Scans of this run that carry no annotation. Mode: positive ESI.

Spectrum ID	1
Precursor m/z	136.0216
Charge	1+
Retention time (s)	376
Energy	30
Mass;Int.
63.409;35
70.799;49
86.628;34
98.095;34
136.021;100

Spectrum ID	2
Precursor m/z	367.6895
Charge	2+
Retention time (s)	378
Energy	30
Mass;Int.
59.050;8
69.070;10
70.066;63
84.081;10
86.097;42
88.039;7
88.717;4
101.059;5
120.081;11
124.076;32
129.102;21
141.102;11
156.102;16
160.043;22
161.046;7
162.039;5
181.757;5
183.113;5
189.070;6
201.123;100
202.126;8
226.120;9
229.119;12
244.128;6
263.139;54
264.143;6
288.196;6
323.161;9
349.086;7
350.129;4
359.590;5
371.239;6
376.066;5
498.725;5
506.260;30
507.267;7

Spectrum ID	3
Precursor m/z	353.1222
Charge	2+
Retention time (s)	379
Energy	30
Mass;Int.
60.865;15
63.723;16
68.346;80
84.081;25
86.097;34
87.027;31
97.245;16
97.421;32
97.427;36
102.101;15
107.049;36
114.037;36
121.337;16
122.060;26
128.053;20
152.070;23
160.043;64
163.087;19
189.069;74
196.097;30
217.061;21
254.081;21
255.042;38
281.129;19
293.218;17
297.587;20
323.106;66
335.163;31
349.084;100
362.620;21
466.542;18
538.072;19
632.380;17
637.303;22
657.367;21

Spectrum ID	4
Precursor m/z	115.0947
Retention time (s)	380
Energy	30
Mass;Int.
50.226;95
54.880;96
55.356;100
83.789;82
95.883;90
104.433;85

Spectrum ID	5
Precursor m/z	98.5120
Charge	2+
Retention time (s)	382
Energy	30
Mass;Int.
55.055;16
56.203;6
56.943;6
57.935;12
68.664;5
70.065;13
71.050;10
72.938;14
73.816;6
79.055;28
81.070;100
83.106;5
87.004;27
88.004;11
97.009;7
98.512;9
113.964;12
116.097;6

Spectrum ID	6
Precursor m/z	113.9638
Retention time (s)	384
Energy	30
Mass;Int.
54.757;100
58.150;86
81.083;88
85.921;91
88.404;84
92.829;86
97.394;88

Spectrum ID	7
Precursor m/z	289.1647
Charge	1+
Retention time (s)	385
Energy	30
Mass;Int.
54.950;32
86.096;36
95.086;34
132.933;34
164.982;32
175.111;59
193.123;37
217.123;100
235.133;78
253.144;76
277.271;36

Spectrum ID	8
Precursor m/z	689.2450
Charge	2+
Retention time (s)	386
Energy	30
Mass;Int.
110.071;49
126.055;15
129.066;7
130.065;25
132.081;11
144.066;42
156.077;58
159.092;46
172.071;4
189.087;29
199.072;15
217.082;22
221.103;5
249.098;8
267.109;8
274.119;6
285.119;8
300.119;10
572.699;5
581.206;21
581.710;14
631.729;6
666.737;6
667.236;5
671.236;17
671.732;22
672.229;9
675.243;9
675.755;8
680.240;27
680.735;42
681.235;20
689.245;100
1060.355;14
1161.400;9
1162.410;7

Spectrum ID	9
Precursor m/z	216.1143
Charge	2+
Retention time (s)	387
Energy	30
Mass;Int.
59.456;8
60.027;7
60.081;9
67.920;17
67.924;29
69.661;9
79.055;10
83.503;6
85.029;22
97.421;25
107.049;85
116.134;7
119.740;9
155.604;10
162.112;100
198.112;13
206.370;8
222.558;7
293.366;7
324.717;7

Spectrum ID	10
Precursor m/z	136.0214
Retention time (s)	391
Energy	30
Mass;Int.
69.485;64
77.363;34
97.424;59
119.256;34
136.021;100

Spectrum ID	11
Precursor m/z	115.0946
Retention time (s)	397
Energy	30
Mass;Int.
61.035;49
65.159;50
68.797;97
68.801;100
88.716;47
97.425;88

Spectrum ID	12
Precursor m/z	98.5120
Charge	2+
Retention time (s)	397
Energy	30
Mass;Int.
53.039;6
55.055;11
56.050;6
56.142;6
56.943;6
57.034;5
57.935;10
60.118;5
62.981;5
63.337;5
70.065;19
72.937;16
77.999;6
79.054;23
81.070;100
87.004;27
87.887;6
90.948;7
91.788;6
113.963;15
128.466;6
131.974;10
165.262;5
169.656;6
196.089;5

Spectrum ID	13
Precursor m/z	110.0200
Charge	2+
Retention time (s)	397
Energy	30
Mass;Int.
52.150;100
56.775;87
127.111;93
134.771;93
135.571;92
153.044;87
153.515;86
174.139;85
212.555;82

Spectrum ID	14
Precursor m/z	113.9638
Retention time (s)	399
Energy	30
Mass;Int.
52.006;66
57.036;68
61.942;80
64.041;92
65.942;78
66.913;81
68.883;84
68.903;72
68.994;80
71.949;99
82.037;92
88.062;79
90.936;100
98.936;73
99.865;78
104.001;76
111.959;88

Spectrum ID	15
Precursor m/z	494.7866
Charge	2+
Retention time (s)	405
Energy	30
Mass;Int.
74.060;4
84.044;8
84.081;21
86.096;86
87.055;8
90.055;7
97.427;6
128.107;7
129.102;32
173.128;100
174.132;7
201.123;32
203.139;9
226.119;5
345.175;4
440.250;4
450.263;6
458.261;8
485.782;21
486.282;8
494.785;7
699.398;5
786.433;5
788.449;23
789.450;9

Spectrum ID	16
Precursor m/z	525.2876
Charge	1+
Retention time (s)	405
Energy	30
Mass;Int.
70.065;2
86.097;1
120.080;1
225.033;1
251.788;1
300.179;1
343.365;1
525.288;100

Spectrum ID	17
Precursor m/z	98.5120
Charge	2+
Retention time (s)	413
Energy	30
Mass;Int.
55.055;18
57.935;16
70.066;13
71.050;7
72.938;17
79.054;37
81.070;100
87.004;19
113.964;20
116.972;7
131.975;15

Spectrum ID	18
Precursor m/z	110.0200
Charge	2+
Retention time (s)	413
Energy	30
Mass;Int.
81.746;100
140.865;91

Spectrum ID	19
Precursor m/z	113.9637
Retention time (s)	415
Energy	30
Mass;Int.
52.010;87
56.494;87
60.987;95
61.728;93
68.376;100
79.726;89

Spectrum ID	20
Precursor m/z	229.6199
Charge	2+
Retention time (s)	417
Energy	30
Mass;Int.
74.006;4
84.081;10
98.051;28
110.051;25
111.059;19
118.067;6
131.075;43
131.576;8
132.082;8
139.090;100
139.592;13
144.082;68
144.574;4
144.584;13
153.088;80
153.590;12
154.077;10
162.093;34
162.595;4
166.068;6
176.090;16
369.187;4

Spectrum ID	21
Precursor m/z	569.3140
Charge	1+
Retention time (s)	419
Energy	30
Mass;Int.
69.882;1
70.066;1
72.081;1
86.097;1
181.049;1
376.380;1
569.314;100

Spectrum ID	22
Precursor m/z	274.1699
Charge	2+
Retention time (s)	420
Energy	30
Mass;Int.
51.920;4
58.042;7
73.029;21
80.055;14
87.044;6
89.060;100
90.063;4
102.068;14
124.080;4
133.086;47
155.100;6
177.112;12
208.412;4
429.425;4
503.740;4

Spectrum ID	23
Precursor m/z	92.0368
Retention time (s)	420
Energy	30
Mass;Int.
52.019;49
53.039;42
89.002;100

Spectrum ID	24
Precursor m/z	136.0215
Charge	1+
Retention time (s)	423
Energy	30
Mass;Int.
54.558;21
68.449;100
74.827;23
83.219;30
87.375;21
96.911;20
97.422;47
97.428;26
101.754;24
117.058;26
136.021;76

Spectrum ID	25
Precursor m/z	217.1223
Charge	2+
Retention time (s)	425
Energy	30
Mass;Int.
55.055;36
58.996;88
65.269;28
69.613;25
70.646;32
81.070;28
85.029;90
86.990;77
88.039;29
105.000;95
115.492;31
129.071;39
133.375;29
144.102;35
145.064;99
157.073;27
162.112;56
173.081;45
179.988;27
194.119;98
217.122;41
231.134;100

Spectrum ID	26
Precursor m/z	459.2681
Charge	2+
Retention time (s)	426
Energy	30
Mass;Int.
73.029;4
84.045;7
84.081;17
86.097;85
87.055;11
89.060;17
117.054;7
128.107;6
129.102;46
132.102;9
133.086;12
173.128;100
174.132;7
177.113;5
201.124;38
226.119;5
229.119;9
231.169;7
242.149;10
243.133;4
342.204;4
440.248;4
450.262;19
450.764;10
459.275;9
717.414;32
718.411;4
831.504;4

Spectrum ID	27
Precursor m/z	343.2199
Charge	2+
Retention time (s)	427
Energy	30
Mass;Int.
50.825;5
59.050;10
68.611;11
70.065;7
72.081;8
73.029;10
85.028;8
86.097;19
87.044;100
89.060;58
97.420;5
97.426;9
113.060;4
115.485;5
123.045;5
130.087;5
131.070;10
131.208;4
133.086;34
163.039;7
167.070;10
177.112;7
185.164;9
199.181;8
213.160;11
221.139;10
227.174;5
327.201;4

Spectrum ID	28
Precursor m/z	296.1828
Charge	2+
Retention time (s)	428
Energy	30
Mass;Int.
58.042;7
59.050;4
68.522;8
68.525;5
73.029;24
80.055;18
87.044;8
89.060;100
97.424;8
102.068;11
124.081;6
133.086;43
146.093;6
177.112;13

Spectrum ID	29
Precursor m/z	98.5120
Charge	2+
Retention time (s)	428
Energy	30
Mass;Int.
55.055;22
57.935;9
66.655;6
68.463;27
70.066;15
71.050;15
72.938;16
79.054;27
79.059;6
81.070;100
87.004;13
88.004;8
104.825;6
113.964;20
117.225;6
131.974;11
151.419;7
187.932;6

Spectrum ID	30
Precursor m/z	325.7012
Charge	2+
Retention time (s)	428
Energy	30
Mass;Int.
59.050;20
68.567;10
73.029;8
80.055;7
87.044;100
89.060;67
93.036;5
97.422;5
98.984;15
101.060;8
102.068;4
103.075;5
113.060;6
131.070;6
133.086;47
174.992;4
177.112;13
209.138;7
221.138;5

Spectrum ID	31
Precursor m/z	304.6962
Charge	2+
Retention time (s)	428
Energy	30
Mass;Int.
67.828;21
73.029;20
80.055;13
87.044;8
89.060;100
97.421;6
97.427;7
102.067;11
124.081;8
133.086;61
155.099;7
164.104;4
177.112;19
241.001;4

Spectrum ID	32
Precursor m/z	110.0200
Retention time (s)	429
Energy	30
Mass;Int.
65.377;100
76.401;89

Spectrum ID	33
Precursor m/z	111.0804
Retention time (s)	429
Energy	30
Mass;Int.
68.525;41
68.529;100
97.421;61
97.427;57
104.058;27

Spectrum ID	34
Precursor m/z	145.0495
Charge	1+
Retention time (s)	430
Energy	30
Mass;Int.
71.049;30
86.097;62
99.044;100
121.966;83
128.106;29

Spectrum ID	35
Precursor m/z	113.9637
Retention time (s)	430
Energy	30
Mass;Int.
61.339;80
68.861;90
75.310;100
91.513;94

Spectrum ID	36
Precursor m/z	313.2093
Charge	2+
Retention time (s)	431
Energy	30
Mass;Int.
60.081;5
73.029;14
80.055;13
85.029;25
86.032;7
87.044;7
89.060;100
102.067;9
120.081;10
124.081;6
133.086;52
155.099;7
164.104;4
177.112;24
199.125;7
221.138;8
296.183;14
296.684;4
415.252;5

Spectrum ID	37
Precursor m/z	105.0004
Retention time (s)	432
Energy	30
Mass;Int.
53.446;86
59.501;85
60.343;90
70.719;100
84.456;92
96.504;90

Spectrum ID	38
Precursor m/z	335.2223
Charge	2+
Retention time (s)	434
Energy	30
Mass;Int.
54.769;7
73.029;19
80.055;11
87.044;8
89.060;100
97.424;41
97.807;7
102.068;11
120.081;9
133.086;56
144.961;7
177.111;25
185.063;8
199.124;16
202.280;7
220.167;7
221.137;12
318.196;32
540.378;9

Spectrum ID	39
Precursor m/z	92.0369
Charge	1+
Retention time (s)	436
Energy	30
Mass;Int.
52.019;37
52.323;17
53.458;23
67.811;63
67.815;100
86.731;21
89.002;37

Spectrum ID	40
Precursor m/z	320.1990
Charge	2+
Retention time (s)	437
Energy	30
Mass;Int.
59.050;7
61.138;5
62.709;5
66.450;6
68.910;14
70.066;6
73.029;8
77.059;6
78.824;5
80.055;8
84.112;5
87.044;35
89.060;100
97.425;7
102.068;9
103.039;36
103.076;7
110.426;5
111.406;5
131.070;12
133.086;47
163.096;9
170.475;5
177.112;19
184.101;6
185.850;5
191.091;7
206.114;9
213.552;6
228.628;5
238.741;6
250.143;6
303.172;23
367.874;6
562.939;6

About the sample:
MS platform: Thermo Scientific Q Exactive Plus
